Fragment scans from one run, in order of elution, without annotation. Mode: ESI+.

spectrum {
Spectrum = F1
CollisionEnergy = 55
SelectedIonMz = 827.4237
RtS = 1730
117.5807[89]
212.5205[100]
283.4950[91]
329.1053[99]
342.0289[97]
}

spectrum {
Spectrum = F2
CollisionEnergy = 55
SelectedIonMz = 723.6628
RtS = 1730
80.9949[75]
93.1036[86]
101.8674[71]
262.8977[97]
340.9268[91]
414.1627[81]
442.8760[100]
458.8444[84]
}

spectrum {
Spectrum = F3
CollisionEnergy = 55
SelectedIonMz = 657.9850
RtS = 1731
59.0262[68]
69.1654[92]
74.3979[100]
89.4045[95]
98.1969[95]
252.4955[94]
266.4163[96]
279.9381[91]
}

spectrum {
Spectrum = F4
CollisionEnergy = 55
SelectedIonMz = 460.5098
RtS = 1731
88.0888[92]
186.9812[98]
337.7528[96]
368.1190[100]
}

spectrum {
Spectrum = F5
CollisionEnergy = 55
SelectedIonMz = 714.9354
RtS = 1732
102.8557[77]
445.1037[86]
503.3769[100]
600.3268[96]
}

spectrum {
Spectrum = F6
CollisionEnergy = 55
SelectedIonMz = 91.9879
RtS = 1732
52.6413[93]
79.8768[100]
}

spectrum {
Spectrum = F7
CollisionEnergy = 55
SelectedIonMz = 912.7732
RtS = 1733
72.0211[85]
76.9317[82]
92.4882[100]
98.2669[99]
101.4049[91]
213.8987[89]
389.5133[96]
}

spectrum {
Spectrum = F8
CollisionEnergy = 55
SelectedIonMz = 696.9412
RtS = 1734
50.1777[68]
59.8414[72]
78.5887[74]
90.5070[77]
110.5325[74]
141.7721[79]
252.5883[100]
286.4005[90]
432.6625[87]
480.1754[100]
}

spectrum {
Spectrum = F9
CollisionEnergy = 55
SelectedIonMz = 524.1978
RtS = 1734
166.1322[95]
243.2621[100]
481.7255[94]
483.7384[98]
}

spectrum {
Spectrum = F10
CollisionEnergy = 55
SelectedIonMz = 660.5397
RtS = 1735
63.9648[84]
77.6857[75]
90.8284[90]
148.8302[80]
214.6653[100]
237.0323[89]
}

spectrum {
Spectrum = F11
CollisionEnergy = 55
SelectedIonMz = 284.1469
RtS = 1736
58.2242[91]
58.4226[71]
59.1616[82]
62.5679[76]
68.5320[100]
89.8040[84]
97.5620[95]
201.9234[100]
}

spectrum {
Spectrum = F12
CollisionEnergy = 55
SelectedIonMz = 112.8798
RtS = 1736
51.2265[84]
54.7056[80]
59.5579[95]
67.0201[100]
}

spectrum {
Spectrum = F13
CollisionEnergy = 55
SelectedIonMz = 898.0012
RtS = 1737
62.8965[72]
86.9424[74]
211.9863[81]
555.4173[87]
631.6554[81]
751.6501[100]
}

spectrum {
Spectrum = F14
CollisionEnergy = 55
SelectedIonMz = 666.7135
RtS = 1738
128.8854[81]
277.0301[100]
299.8981[92]
623.3481[94]
}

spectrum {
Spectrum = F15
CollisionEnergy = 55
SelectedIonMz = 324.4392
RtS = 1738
59.1527[80]
65.0195[77]
283.7236[100]
306.1007[80]
}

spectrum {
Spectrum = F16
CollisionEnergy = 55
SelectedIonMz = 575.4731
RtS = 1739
79.0131[75]
155.8398[100]
394.2021[100]
496.8827[96]
509.9109[95]
}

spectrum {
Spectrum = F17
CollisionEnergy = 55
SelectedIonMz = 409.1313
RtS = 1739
75.9510[72]
191.7839[82]
233.9565[99]
284.8372[100]
}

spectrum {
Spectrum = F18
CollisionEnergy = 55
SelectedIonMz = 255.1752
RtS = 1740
54.8909[87]
92.0162[81]
97.0518[100]
211.8779[82]
}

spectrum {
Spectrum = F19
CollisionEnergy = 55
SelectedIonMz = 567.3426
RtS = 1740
88.0417[69]
123.9757[83]
260.2902[86]
268.9518[93]
396.0736[100]
552.4837[86]
}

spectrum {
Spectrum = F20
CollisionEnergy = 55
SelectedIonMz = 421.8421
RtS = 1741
50.9974[78]
92.0081[91]
110.8612[87]
170.0969[89]
263.1797[95]
324.9950[100]
}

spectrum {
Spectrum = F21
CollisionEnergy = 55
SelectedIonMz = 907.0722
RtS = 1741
75.8368[90]
88.0887[81]
122.8109[94]
192.3342[100]
223.9816[90]
239.3176[95]
261.4905[92]
284.4117[94]
324.4084[93]
}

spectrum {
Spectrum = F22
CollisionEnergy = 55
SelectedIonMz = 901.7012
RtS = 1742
64.9183[87]
79.8750[98]
182.1869[100]
198.9308[84]
223.7808[85]
}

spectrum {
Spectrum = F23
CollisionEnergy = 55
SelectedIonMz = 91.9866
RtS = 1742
51.3834[77]
54.1342[79]
76.6613[88]
87.2447[88]
87.6175[100]
}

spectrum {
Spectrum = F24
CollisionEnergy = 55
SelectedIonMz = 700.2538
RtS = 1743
52.8419[60]
61.2539[68]
66.1113[62]
75.1585[72]
137.4660[77]
153.0276[84]
191.4119[87]
221.6109[100]
469.3225[85]
}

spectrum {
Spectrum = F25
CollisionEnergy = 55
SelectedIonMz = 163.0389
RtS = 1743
56.9485[75]
87.1021[76]
96.5481[81]
104.2017[82]
107.4485[100]
128.5682[80]
139.8019[85]
150.7142[86]
}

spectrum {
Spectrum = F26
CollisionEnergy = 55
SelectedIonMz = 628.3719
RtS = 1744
100.0487[82]
112.8776[87]
205.9540[86]
387.4660[84]
466.8178[100]
}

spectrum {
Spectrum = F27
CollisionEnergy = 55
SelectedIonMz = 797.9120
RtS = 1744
71.0046[70]
73.9224[70]
215.8276[95]
234.8117[94]
378.7622[85]
515.8521[100]
}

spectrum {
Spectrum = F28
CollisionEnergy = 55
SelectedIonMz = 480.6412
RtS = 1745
63.0628[80]
101.9458[93]
214.0491[100]
284.0119[93]
}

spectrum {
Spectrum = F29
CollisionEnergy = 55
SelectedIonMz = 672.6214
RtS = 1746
65.0459[87]
73.8760[79]
74.9396[73]
87.1181[88]
182.8170[92]
248.9161[89]
420.4763[100]
}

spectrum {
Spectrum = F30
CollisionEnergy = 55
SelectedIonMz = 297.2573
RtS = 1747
91.1477[87]
91.5094[76]
147.0750[71]
185.3140[79]
212.2082[84]
290.7333[100]
}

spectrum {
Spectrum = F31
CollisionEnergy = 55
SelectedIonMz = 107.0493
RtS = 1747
55.6507[100]
76.7868[98]
}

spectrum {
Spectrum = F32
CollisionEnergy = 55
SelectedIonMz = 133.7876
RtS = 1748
63.7713[91]
73.2415[91]
98.8612[100]
109.6224[74]
129.4637[88]
}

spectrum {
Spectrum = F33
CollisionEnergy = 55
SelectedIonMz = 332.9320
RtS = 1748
65.7922[94]
81.8598[96]
125.8243[91]
146.1651[100]
}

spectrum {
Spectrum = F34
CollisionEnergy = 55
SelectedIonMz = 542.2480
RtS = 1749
89.9089[78]
127.1527[81]
353.1814[83]
415.5091[99]
464.8646[100]
}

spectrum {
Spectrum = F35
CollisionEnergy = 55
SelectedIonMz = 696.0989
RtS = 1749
63.8932[88]
79.0804[89]
93.9216[87]
105.9422[86]
225.1169[92]
375.4044[95]
454.7274[100]
}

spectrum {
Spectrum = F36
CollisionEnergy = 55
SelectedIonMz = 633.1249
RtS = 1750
68.9719[71]
211.0877[90]
295.9635[100]
336.3565[89]
483.6754[96]
}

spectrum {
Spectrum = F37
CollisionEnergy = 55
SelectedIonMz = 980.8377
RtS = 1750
78.8734[72]
221.0590[77]
295.9697[87]
316.0060[75]
505.0041[100]
662.6042[82]
853.5028[85]
}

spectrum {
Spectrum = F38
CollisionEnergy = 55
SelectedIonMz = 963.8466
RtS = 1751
97.9030[84]
155.0098[100]
514.7614[95]
852.9854[100]
935.6527[98]
}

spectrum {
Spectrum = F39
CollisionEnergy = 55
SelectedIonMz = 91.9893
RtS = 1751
56.5781[71]
60.3381[65]
67.7115[72]
69.6884[87]
71.1408[84]
81.9003[100]
82.9764[76]
}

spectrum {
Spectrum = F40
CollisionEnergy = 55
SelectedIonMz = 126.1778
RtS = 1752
51.6129[71]
60.4765[78]
63.0106[78]
63.1073[79]
63.2183[73]
75.5605[74]
99.2424[72]
112.2097[100]
124.1006[75]
}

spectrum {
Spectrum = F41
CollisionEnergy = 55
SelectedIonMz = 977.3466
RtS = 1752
78.9698[68]
268.0043[96]
796.2324[89]
898.1038[88]
965.6324[100]
}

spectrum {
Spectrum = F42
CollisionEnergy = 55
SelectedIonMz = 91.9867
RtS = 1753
55.4590[86]
60.9263[100]
67.4958[87]
}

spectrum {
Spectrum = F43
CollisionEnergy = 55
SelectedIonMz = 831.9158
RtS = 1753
97.8993[75]
637.5178[85]
640.4867[100]
705.9875[91]
}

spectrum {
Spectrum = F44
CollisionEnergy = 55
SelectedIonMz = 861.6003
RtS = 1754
63.5505[92]
66.3243[82]
84.8646[98]
100.1794[88]
104.2478[92]
107.2191[100]
298.7792[95]
}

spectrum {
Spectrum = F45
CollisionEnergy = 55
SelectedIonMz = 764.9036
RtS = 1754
60.0501[68]
105.0296[85]
156.8458[84]
332.1152[88]
353.3392[67]
458.0471[90]
555.8711[100]
}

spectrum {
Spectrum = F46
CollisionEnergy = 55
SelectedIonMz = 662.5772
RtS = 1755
63.0608[80]
72.0914[84]
124.9947[100]
130.0214[93]
175.9902[90]
}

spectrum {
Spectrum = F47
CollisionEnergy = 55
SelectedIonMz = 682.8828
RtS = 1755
57.2866[75]
69.5277[76]
74.5693[78]
185.5614[100]
214.9982[93]
}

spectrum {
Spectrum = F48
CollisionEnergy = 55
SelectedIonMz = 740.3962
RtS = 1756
122.0365[71]
326.0447[81]
357.6676[78]
363.7886[75]
433.1220[85]
433.9430[77]
445.9135[82]
466.3364[77]
641.2452[100]
721.1989[92]
}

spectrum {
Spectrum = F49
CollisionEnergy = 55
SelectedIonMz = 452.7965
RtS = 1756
56.9780[69]
58.0320[66]
168.1840[72]
326.0782[75]
387.8045[100]
389.8445[80]
}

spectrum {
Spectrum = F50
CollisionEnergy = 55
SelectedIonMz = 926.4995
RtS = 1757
79.5461[66]
84.5436[75]
98.3068[87]
233.5655[78]
629.8501[87]
878.9609[100]
}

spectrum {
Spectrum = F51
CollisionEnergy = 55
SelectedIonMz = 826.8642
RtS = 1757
59.9768[77]
85.9116[78]
144.9268[83]
197.2057[84]
444.3815[100]
546.3998[85]
}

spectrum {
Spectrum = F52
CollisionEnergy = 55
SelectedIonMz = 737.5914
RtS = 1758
53.8943[81]
158.8686[78]
255.2122[86]
329.7261[89]
538.5334[100]
}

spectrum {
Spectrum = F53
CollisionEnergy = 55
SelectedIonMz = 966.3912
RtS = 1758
103.9647[89]
162.9193[97]
383.7297[100]
466.8535[89]
594.9085[100]
598.5187[95]
}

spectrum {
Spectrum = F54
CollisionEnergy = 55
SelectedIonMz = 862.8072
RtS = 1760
61.5013[75]
63.6779[84]
67.3275[90]
74.8229[85]
117.8931[88]
129.7285[91]
152.7583[99]
336.2559[100]
}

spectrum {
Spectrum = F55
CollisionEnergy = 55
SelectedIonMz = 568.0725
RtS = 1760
180.8369[80]
261.1452[90]
412.3334[100]
469.8240[80]
}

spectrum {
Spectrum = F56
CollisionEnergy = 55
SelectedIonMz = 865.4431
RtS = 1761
80.0511[70]
169.0000[91]
538.8962[85]
547.7500[95]
629.2803[100]
}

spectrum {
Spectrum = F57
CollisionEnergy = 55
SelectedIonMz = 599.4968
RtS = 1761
74.9607[100]
138.0308[100]
143.1217[99]
413.6757[90]
551.5458[94]
}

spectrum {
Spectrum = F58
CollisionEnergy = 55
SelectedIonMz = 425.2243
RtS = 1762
53.0337[76]
53.0410[81]
53.6773[70]
87.0661[96]
94.6378[88]
107.3318[100]
}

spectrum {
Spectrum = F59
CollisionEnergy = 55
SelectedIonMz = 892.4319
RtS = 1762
81.8730[84]
160.1286[100]
238.9629[86]
392.3224[100]
449.5093[76]
521.1910[78]
}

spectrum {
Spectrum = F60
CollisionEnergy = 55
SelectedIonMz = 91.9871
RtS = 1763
90.2328[100]
}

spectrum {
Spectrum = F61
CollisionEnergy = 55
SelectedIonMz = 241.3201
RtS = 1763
55.5909[69]
59.8200[75]
131.5322[82]
137.6942[89]
153.6000[90]
161.7463[84]
162.4087[100]
}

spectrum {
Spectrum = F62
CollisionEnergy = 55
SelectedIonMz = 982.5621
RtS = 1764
70.9719[61]
118.9422[97]
151.8565[79]
153.1696[81]
157.1636[73]
181.9167[93]
223.0333[70]
412.0276[100]
518.0995[94]
693.1973[94]
}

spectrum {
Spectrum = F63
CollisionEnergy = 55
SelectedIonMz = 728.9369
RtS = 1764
56.2689[78]
66.3571[69]
67.3615[69]
70.6316[80]
76.3732[83]
83.4688[85]
96.5633[81]
113.4635[85]
118.7922[86]
121.2589[80]
150.1351[86]
168.2914[91]
180.4764[83]
219.4219[100]
248.8861[91]
301.2846[96]
}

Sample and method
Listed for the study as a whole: Human (Intestinal bacteria), Mouse (Intestinal bacteria), Bacteroides (B.fragilis and B.thetaiotaomicron)
Mass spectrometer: Thermo Q-Exactive HF
Sample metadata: method: Fmoc-derivatization-LC-HRMS; time: 24 h; treatment: 13C-labelled inulin tracer; material: culture medium supernatant
Title: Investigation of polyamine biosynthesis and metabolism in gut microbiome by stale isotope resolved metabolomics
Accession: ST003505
